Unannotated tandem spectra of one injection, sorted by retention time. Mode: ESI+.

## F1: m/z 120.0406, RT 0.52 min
76.9889 (191), 80.9851 (34), 91.0075 (629), 92.0101 (74), 93.0248 (58), 95.0036 (176), 96.0080 (31), 102.0025 (99), 103.0108 (999), 104.0144 (127), 105.0015 (372), 106.0065 (43), 118.0248 (117), 120.0406 (152)

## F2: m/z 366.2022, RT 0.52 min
86.0491 (74), 110.0293 (999), 111.0324 (59), 116.0299 (46), 120.0408 (96), 138.0296 (80), 156.0434 (113), 166.0294 (606), 167.0321 (47), 178.1040 (218), 190.1055 (72), 223.1316 (209), 234.1009 (305), 235.0969 (279), 251.1292 (309), 252.1325 (39), 253.1085 (106)

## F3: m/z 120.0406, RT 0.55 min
64.9836 (44), 76.9894 (124), 91.0085 (615), 92.0143 (48), 95.0035 (121), 102.0034 (53), 103.0110 (999), 104.0135 (171), 105.0018 (261), 118.0250 (135), 120.0404 (118)

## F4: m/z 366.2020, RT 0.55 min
86.0488 (57), 110.0293 (999), 111.0320 (49), 116.0297 (48), 120.0406 (77), 138.0298 (65), 156.0429 (108), 166.0294 (559), 167.0322 (37), 178.1039 (209), 190.1057 (64), 223.1314 (213), 234.1008 (263), 235.0969 (251), 251.1294 (271), 252.1330 (34), 253.1087 (95)

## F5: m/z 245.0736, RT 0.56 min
70.0135 (46), 84.0329 (47), 103.0104 (52), 110.0293 (75), 120.0409 (514), 121.0441 (43), 125.0319 (334), 153.0684 (85), 166.0546 (75), 181.0676 (999), 182.0710 (95)

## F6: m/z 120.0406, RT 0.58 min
76.9881 (122), 80.9844 (54), 91.0079 (663), 95.0038 (133), 102.0037 (82), 103.0103 (999), 104.0138 (140), 105.0018 (209), 118.0257 (106), 120.0414 (158)

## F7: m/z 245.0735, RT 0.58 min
70.0136 (51), 84.0327 (48), 110.0293 (126), 120.0407 (290), 121.0439 (31), 125.0319 (315), 153.0682 (82), 166.0545 (33), 181.0675 (999), 182.0708 (78)

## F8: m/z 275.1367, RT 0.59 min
70.0134 (101), 84.0327 (106), 86.0492 (35), 91.0080 (205), 110.0291 (46), 119.0090 (223), 129.0641 (462), 136.0387 (999), 137.0419 (84), 147.0089 (68), 187.0790 (717), 188.0821 (65)

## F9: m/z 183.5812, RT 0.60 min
70.0134 (38), 83.0119 (96), 86.0487 (104), 92.9988 (102), 110.0292 (999), 111.0321 (60), 116.0301 (31), 156.0434 (50)

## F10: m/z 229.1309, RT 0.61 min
69.0180 (91), 70.0134 (692), 72.0296 (39), 83.9965 (85), 84.0325 (111), 86.0489 (999), 110.0285 (182), 125.0320 (61), 129.0639 (51), 156.0441 (47), 181.0682 (110), 183.0825 (56), 229.1304 (34)

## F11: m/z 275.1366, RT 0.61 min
70.0136 (95), 84.0327 (97), 86.0483 (36), 91.0075 (172), 110.0285 (60), 119.0088 (234), 129.0638 (420), 130.0675 (35), 136.0387 (999), 137.0420 (71), 147.0088 (71), 187.0788 (652), 188.0819 (56), 244.1433 (31)

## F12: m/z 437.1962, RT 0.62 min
70.0133 (134), 110.0291 (34), 136.0386 (766), 137.0425 (75), 203.0760 (999), 204.0794 (94), 207.0868 (227), 244.1077 (37)

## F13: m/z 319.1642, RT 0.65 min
70.0136 (68), 72.0299 (148), 83.9964 (52), 84.0328 (577), 85.0356 (45), 86.0488 (545), 104.0091 (96), 110.0292 (811), 111.0323 (79), 116.0301 (313), 128.0680 (64), 129.0640 (694), 130.0303 (108), 130.0668 (56), 136.0384 (68), 156.0434 (999), 157.0462 (75), 167.0856 (65), 173.0977 (890), 174.1011 (70), 175.0596 (157), 185.0990 (67), 185.1354 (191), 187.0791 (132), 187.1146 (61), 197.1378 (192), 201.0960 (64), 209.0673 (46), 214.1657 (45), 215.1136 (57), 219.1086 (63), 225.1355 (58), 226.0954 (70), 231.1008 (154), 244.1075 (71), 284.1532 (88)

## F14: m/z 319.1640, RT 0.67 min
70.0134 (80), 72.0296 (159), 74.0090 (64), 84.0328 (587), 86.0490 (516), 87.9915 (49), 104.0095 (95), 110.0293 (798), 111.0318 (63), 116.0297 (234), 128.0678 (56), 129.0639 (679), 130.0299 (69), 130.0661 (55), 136.0404 (68), 155.0841 (48), 156.0435 (999), 157.0454 (88), 159.0583 (58), 167.0855 (50), 173.0979 (803), 174.1003 (66), 175.0596 (140), 185.0998 (51), 185.1359 (231), 187.0804 (122), 187.1150 (64), 197.1374 (183), 201.0964 (72), 219.1088 (64), 225.1364 (54), 226.0940 (87), 231.1011 (130), 244.1076 (79), 244.1442 (63), 284.1530 (67)

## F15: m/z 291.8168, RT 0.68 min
70.0135 (255), 72.0296 (151), 83.9964 (73), 84.0329 (700), 86.0491 (80), 102.0112 (98), 104.0095 (179), 110.0286 (101), 127.0484 (68), 129.0639 (999), 130.0480 (329), 139.0504 (49), 139.0867 (51), 141.0664 (117), 147.0778 (477), 149.0723 (56), 155.0478 (90), 155.0841 (110), 169.0651 (70), 173.0618 (120), 173.0972 (72), 175.0598 (85), 183.0477 (51), 195.0845 (95), 201.0606 (122), 222.0997 (51), 226.1319 (133), 228.1112 (73), 228.1476 (60), 237.1378 (86), 240.1124 (240), 244.1436 (841), 245.1463 (99), 249.1376 (136), 268.1098 (100), 286.1218 (123)

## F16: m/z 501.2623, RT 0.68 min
70.0130 (74), 86.0490 (159), 87.0083 (49), 129.0640 (33), 136.0378 (61), 157.1002 (653), 158.1041 (78), 167.0511 (45), 184.0790 (53), 185.0991 (318), 186.1033 (38), 195.0493 (50), 203.0760 (999), 204.0798 (87), 212.0780 (65), 213.0620 (34), 228.1112 (63), 241.0598 (223), 244.1093 (45), 254.1396 (36), 256.1078 (39), 279.1160 (39), 282.0917 (41), 282.1269 (48), 283.0745 (381), 284.0793 (58), 299.1178 (73), 299.1547 (130), 300.1028 (158), 300.1571 (33), 317.1303 (178), 441.1902 (46)

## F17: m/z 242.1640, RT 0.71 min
84.0329 (398), 84.9918 (153), 86.0486 (252), 96.0352 (45), 110.0292 (386), 112.0342 (282), 112.9928 (183), 113.0659 (620), 114.0008 (105), 114.0691 (35), 129.0640 (77), 141.0661 (999), 142.0692 (84), 152.0470 (36), 152.1092 (449), 153.1127 (54), 169.0653 (111), 170.0732 (162), 178.1039 (45), 180.1078 (91), 181.0680 (68), 197.1375 (519), 198.1411 (56), 225.1356 (962), 226.1391 (113), 242.1645 (112)

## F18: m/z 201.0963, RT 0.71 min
69.0161 (43), 70.0137 (92), 83.0123 (71), 83.9955 (33), 84.0331 (125), 84.9921 (62), 86.0490 (999), 87.0530 (50), 92.9995 (76), 95.0153 (74), 98.9308 (660), 99.9352 (48), 105.0275 (49), 110.0289 (720), 111.0314 (53), 112.0405 (31), 112.9948 (35), 114.0005 (41), 114.0492 (62), 116.0295 (37), 116.9454 (349), 120.0404 (82), 126.0527 (114), 128.0686 (167), 130.0280 (34), 130.0596 (43), 134.9597 (219), 152.9722 (102), 153.0683 (108), 155.0849 (52), 156.0423 (94), 156.0670 (48), 158.0587 (58), 173.0971 (122), 175.0884 (102)

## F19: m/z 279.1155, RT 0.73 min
70.0133 (64), 91.0078 (202), 110.0293 (42), 116.0297 (246), 119.0090 (198), 136.0387 (999), 137.0423 (80)

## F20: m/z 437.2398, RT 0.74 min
70.0135 (104), 72.0299 (34), 84.0328 (141), 104.0094 (48), 110.0289 (62), 129.0640 (609), 130.0486 (36), 130.0671 (49), 136.0385 (382), 147.0776 (115), 155.0841 (30), 156.0434 (113), 173.0612 (34), 201.0600 (125), 201.0954 (42), 203.0759 (999), 204.0791 (100), 207.0866 (211), 226.1310 (78), 228.1467 (35), 235.0873 (57), 240.1118 (33), 244.1438 (464), 245.1466 (68), 314.1021 (38), 315.1876 (99), 322.1719 (33), 332.1128 (71), 379.1906 (35), 387.7030 (87), 388.2041 (40), 437.2373 (78)

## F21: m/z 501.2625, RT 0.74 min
70.0132 (80), 86.0487 (155), 87.0078 (48), 129.0637 (31), 136.0378 (30), 147.0419 (34), 157.1005 (746), 158.1038 (74), 167.0496 (44), 184.0794 (56), 185.0994 (326), 186.1028 (33), 195.0494 (57), 203.0762 (999), 204.0792 (84), 212.0777 (77), 213.0620 (43), 228.1113 (66), 241.0592 (278), 244.1075 (97), 282.0901 (38), 282.1259 (36), 283.0747 (377), 284.0782 (52), 299.1186 (70), 299.1548 (133), 300.1036 (182), 317.1305 (181), 318.1337 (34), 441.1906 (61)

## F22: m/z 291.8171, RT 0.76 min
70.0135 (312), 72.0297 (127), 83.9966 (94), 84.0327 (747), 86.0489 (96), 101.0633 (56), 102.0114 (103), 104.0100 (190), 110.0293 (185), 120.0400 (50), 127.0484 (80), 129.0641 (999), 130.0483 (338), 141.0661 (140), 147.0777 (417), 155.0470 (82), 155.0847 (116), 156.0430 (76), 169.0661 (61), 173.0614 (110), 175.0603 (59), 175.0881 (51), 195.0850 (103), 201.0611 (107), 205.0701 (52), 225.0741 (48), 226.1311 (102), 228.1106 (90), 228.1472 (49), 237.1372 (100), 240.1124 (194), 244.1435 (761), 245.1470 (111), 249.1377 (124), 268.1105 (77), 286.1218 (130)

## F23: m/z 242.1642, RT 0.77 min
70.0130 (106), 83.0121 (81), 83.9962 (42), 84.0333 (556), 84.9919 (214), 86.0490 (464), 92.9989 (55), 95.0044 (38), 95.0128 (38), 96.0361 (76), 110.0292 (876), 111.0331 (38), 112.0344 (352), 112.9931 (243), 113.0658 (580), 114.0007 (88), 120.0413 (60), 129.0639 (195), 141.0662 (999), 142.0700 (69), 152.0476 (77), 152.1099 (494), 153.1131 (51), 156.0432 (66), 166.0300 (50), 169.0657 (118), 170.0736 (190), 178.1033 (62), 179.0624 (59), 180.1085 (91), 197.1377 (484), 207.0599 (42), 223.1319 (42), 225.1358 (880), 226.1376 (91), 242.1648 (87)

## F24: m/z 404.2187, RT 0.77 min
70.0133 (226), 83.9964 (77), 84.0336 (176), 86.0490 (147), 101.0267 (62), 110.0294 (310), 129.0636 (155), 130.0121 (195), 136.0383 (92), 146.0257 (92), 147.0413 (468), 155.0575 (68), 156.0432 (56), 169.1386 (63), 181.1043 (61), 186.0579 (107), 188.0417 (612), 205.0708 (206), 227.0794 (243), 231.1006 (309), 244.1073 (999), 245.1101 (116), 246.1165 (61), 249.1140 (79), 260.1359 (51), 266.1063 (195), 266.1409 (195), 294.1015 (71), 299.1563 (61), 305.1188 (52), 317.1808 (88), 320.1813 (101), 323.1313 (112), 351.1277 (130), 394.2100 (64), 404.2213 (69)

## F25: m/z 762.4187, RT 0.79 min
101.0269 (61), 129.0640 (195), 136.0388 (223), 181.0676 (150), 215.1139 (134), 239.1281 (363), 240.0757 (23), 240.1124 (411), 241.1158 (54), 257.1043 (74), 257.1406 (464), 258.1438 (61), 264.1143 (42), 275.0843 (66), 292.1123 (509), 293.1153 (84), 309.1400 (48), 343.2214 (193), 344.2234 (33), 351.1546 (41), 367.1978 (56), 368.1841 (63), 385.2096 (61), 392.1833 (25), 403.1535 (67), 420.1800 (407), 421.1828 (95), 454.2611 (26), 471.2877 (65), 531.2542 (60), 532.2554 (23), 548.2808 (199), 549.2839 (60), 645.3389 (26), 745.3959 (23), 762.4193 (999)

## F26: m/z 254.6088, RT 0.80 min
70.0130 (63), 83.9967 (58), 84.0322 (76), 98.0154 (41), 110.0289 (592), 111.0318 (61), 119.0088 (30), 120.0406 (167), 125.0309 (90), 129.0644 (68), 130.0492 (40), 136.0388 (55), 147.0762 (35), 150.9337 (63), 155.9413 (47), 156.0440 (53), 166.0284 (39), 166.0549 (47), 167.0868 (190), 168.0880 (46), 173.9544 (46), 194.1011 (68), 195.0850 (999), 196.0880 (107), 227.0885 (51), 231.1000 (47), 235.0972 (46), 237.1107 (31), 252.1314 (42)

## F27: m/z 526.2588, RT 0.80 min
70.0135 (42), 86.0488 (137), 110.0291 (826), 111.0308 (41), 126.0151 (46), 129.0636 (97), 138.0293 (43), 147.0779 (85), 156.0433 (74), 157.1001 (102), 166.0298 (47), 181.0779 (39), 185.0996 (46), 187.0427 (88), 188.0421 (90), 195.0863 (33), 209.0773 (111), 226.0963 (40), 226.1302 (72), 227.0901 (796), 228.0921 (97), 244.1440 (643), 245.1469 (68), 251.1287 (36), 279.0468 (48), 340.1833 (38), 341.2049 (999), 342.2079 (200), 391.2003 (66), 397.2094 (38), 409.2113 (74), 419.1967 (40), 437.2069 (94), 508.2472 (123), 509.2502 (39), 526.2595 (272)

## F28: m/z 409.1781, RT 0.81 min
144.0453 (49), 146.0250 (232), 159.0589 (53), 188.0422 (999), 189.0456 (126), 205.0711 (213)

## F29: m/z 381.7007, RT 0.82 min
84.0328 (43), 91.0078 (49), 119.0090 (92), 129.0275 (38), 129.0640 (325), 136.0388 (999), 137.0426 (84), 146.0570 (42), 147.0093 (94), 181.0681 (108), 211.0927 (36), 215.1139 (269), 239.0923 (45), 239.1279 (114), 240.1125 (149), 343.2202 (35), 367.1976 (35)

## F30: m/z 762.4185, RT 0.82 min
101.0271 (78), 129.0641 (226), 136.0389 (260), 181.0673 (141), 188.0420 (36), 205.0708 (44), 215.1142 (146), 239.1280 (419), 240.1125 (457), 241.1154 (61), 257.1050 (62), 257.1405 (506), 258.1427 (66), 264.1144 (47), 275.0843 (76), 292.1121 (536), 293.1153 (91), 309.1402 (57), 343.2201 (202), 344.2241 (53), 351.1529 (53), 358.1598 (49), 367.1983 (52), 368.1814 (72), 385.2079 (61), 392.1830 (33), 403.1518 (74), 420.1801 (429), 421.1830 (92), 454.2644 (35), 471.2849 (78), 531.2559 (63), 548.2806 (198), 549.2827 (70), 645.3356 (31), 762.4185 (999)

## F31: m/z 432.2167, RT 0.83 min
144.0453 (41), 146.0249 (198), 159.0587 (50), 188.0421 (999), 189.0454 (129), 205.0711 (226), 211.0824 (43)

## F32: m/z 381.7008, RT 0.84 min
84.0332 (34), 91.0078 (45), 110.0294 (68), 119.0088 (97), 129.0279 (37), 129.0639 (335), 136.0388 (999), 137.0425 (80), 146.0571 (39), 147.0089 (92), 156.0437 (65), 173.0606 (34), 181.0675 (114), 211.0910 (36), 215.1140 (257), 239.0919 (53), 239.1281 (100), 240.1123 (154), 270.1266 (38), 343.2214 (39), 367.1982 (33)

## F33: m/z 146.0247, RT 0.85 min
88.9924 (38), 90.0006 (72), 91.0076 (999), 92.0124 (105), 103.0096 (37), 111.9797 (85), 112.9881 (243), 113.9896 (41), 114.9837 (40), 115.0127 (217), 116.0179 (120), 117.0168 (859), 118.0243 (738), 119.0275 (72), 125.9991 (36), 143.0370 (324), 144.0121 (89), 144.0445 (339)

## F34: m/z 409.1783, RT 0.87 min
144.0450 (51), 146.0246 (226), 159.0587 (52), 188.0419 (999), 189.0454 (118), 205.0709 (216)

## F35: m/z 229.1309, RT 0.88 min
69.0173 (35), 70.0133 (300), 72.0293 (68), 83.9960 (62), 84.0327 (116), 84.9922 (152), 86.0491 (798), 87.0532 (39), 96.0351 (60), 110.0290 (86), 112.9926 (57), 113.0662 (392), 116.0298 (999), 117.0343 (32), 129.0633 (48), 141.0662 (668), 142.0698 (42), 169.0662 (65), 211.0825 (91)

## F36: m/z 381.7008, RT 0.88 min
70.0131 (33), 84.0330 (39), 91.0079 (47), 110.0290 (140), 119.0092 (90), 129.0269 (50), 129.0638 (329), 136.0388 (999), 137.0422 (105), 146.0572 (39), 147.0089 (108), 156.0434 (216), 173.0615 (44), 181.0676 (112), 197.1028 (35), 211.0948 (30), 215.1139 (275), 239.0915 (40), 239.1281 (109), 240.0755 (32), 240.1124 (143), 270.1258 (56), 343.2208 (43), 367.1969 (38), 380.1826 (74)

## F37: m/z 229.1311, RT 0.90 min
69.0177 (38), 70.0135 (412), 72.0291 (60), 83.9966 (93), 84.0325 (127), 84.9919 (142), 86.0490 (821), 96.0357 (77), 110.0288 (113), 112.9935 (50), 113.0656 (325), 114.0697 (36), 116.0295 (999), 117.0328 (42), 129.0648 (46), 141.0658 (557), 142.0691 (55), 156.0461 (31), 169.0660 (82), 211.0823 (89)

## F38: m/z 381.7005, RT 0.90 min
70.0135 (32), 83.9964 (31), 84.0329 (40), 91.0081 (50), 110.0292 (113), 119.0088 (92), 129.0274 (41), 129.0638 (335), 136.0387 (999), 137.0419 (86), 146.0569 (37), 147.0090 (98), 156.0433 (183), 173.0623 (34), 181.0673 (109), 211.0932 (36), 215.1139 (296), 239.0910 (44), 239.1276 (126), 240.1122 (136), 270.1259 (44), 343.2202 (44), 367.1966 (35), 380.1826 (57)

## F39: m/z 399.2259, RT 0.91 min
70.0135 (58), 83.9961 (56), 84.0328 (23), 86.0489 (156), 110.0293 (107), 112.0453 (61), 113.0294 (23), 115.0459 (60), 116.0297 (244), 129.0275 (152), 129.0632 (21), 130.0593 (39), 133.0599 (22), 156.0799 (34), 158.0594 (425), 159.0616 (32), 169.1023 (24), 175.0882 (337), 178.1047 (26), 197.1010 (711), 198.1040 (77), 223.1317 (40), 225.0988 (48), 271.1583 (78), 311.1934 (29), 357.2025 (39), 382.1982 (45), 399.2256 (999)

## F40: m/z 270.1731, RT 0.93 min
70.0136 (36), 84.0326 (55), 86.0491 (50), 98.0154 (208), 110.0284 (96), 113.0662 (68), 138.0911 (108), 141.0660 (134), 166.0909 (118), 183.1199 (691), 184.1234 (71), 211.1184 (999), 212.1217 (112), 253.1451 (44), 270.1730 (188)

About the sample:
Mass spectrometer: impact HD
Study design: Four DSMZ bacterial strains were cultured in four DSMZ media at two temperatures and extracted with methanol or water by C18 SPE. The exometabolome was profiled by LC-MS/MS to validate the predicted ngercheumicin nonribosomal peptide cluster of Photobacterium galatheae.
Sample: setting: growth temperature 28 C; run type: medium control; extract: methanol; medium: DSMZ medium 535
Title: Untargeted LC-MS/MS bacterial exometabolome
